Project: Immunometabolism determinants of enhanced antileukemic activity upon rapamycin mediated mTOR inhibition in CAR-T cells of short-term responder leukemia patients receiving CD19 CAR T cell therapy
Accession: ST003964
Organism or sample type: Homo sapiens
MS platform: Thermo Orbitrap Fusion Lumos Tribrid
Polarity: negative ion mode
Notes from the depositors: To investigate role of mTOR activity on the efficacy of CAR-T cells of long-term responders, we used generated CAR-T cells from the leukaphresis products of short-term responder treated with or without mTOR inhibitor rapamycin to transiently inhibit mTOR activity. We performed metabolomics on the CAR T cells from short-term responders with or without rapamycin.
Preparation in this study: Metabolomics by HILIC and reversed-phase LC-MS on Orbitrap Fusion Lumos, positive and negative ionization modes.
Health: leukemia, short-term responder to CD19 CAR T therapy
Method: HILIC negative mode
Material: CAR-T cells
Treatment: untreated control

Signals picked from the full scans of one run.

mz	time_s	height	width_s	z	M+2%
132.868	217	4.2e5	103	-	-
116.934	217	1.5e5	14	-	-
223.798	218	1.5e5	56	-	-
212.835	218	6.3e4	53	-	-
158.947	219	7.1e4	13	-	-
114.920	219	5.1e4	4	-	-
789.509	219	4.6e4	39	-	-
127.076	219	4.4e4	9	-	-
164.035	221	1.2e5	28	-	-
158.933	221	5.4e4	6	-	-
143.035	221	5.3e4	191	-	-
114.920	221	5.1e4	11	-	-
201.906	221	4.5e4	77	-	-
182.013	222	1.5e5	15	-	-
288.010	222	7.1e4	14	-	-
418.326	222	4.2e4	22	-	-
123.902	223	4.9e5	14	-	-
123.036	223	4.4e4	41	-	-
121.030	224	4.3e5	3	-	-
334.005	224	1.7e5	49	-	-
127.897	224	8.4e4	100	-	-
245.845	224	5.6e4	60	-	-
262.020	224	5.4e4	37	-	-
769.539	224	4.6e4	39	-	-
278.176	224	4.5e4	8	-	-
183.004	224	4.5e4	219	-	-
140.010	224	1.1e5	10	-	-
214.833	225	8.5e4	28	-	-
263.969	226	6.6e4	44	-	-
239.970	226	4.2e4	20	-	-
223.999	226	8.4e4	43	-	-
132.929	226	7.9e4	79	-	-
163.942	226	5.0e4	22	-	-
291.970	226	4.5e4	57	-	-
288.029	226	4.3e4	5	-	-
182.955	227	1.2e5	91	-	-
112.990	227	1.1e5	19	-	-
123.902	227	4.8e5	92	-	-
114.921	227	5.4e4	14	-	-
150.028	228	1.0e5	59	-	-
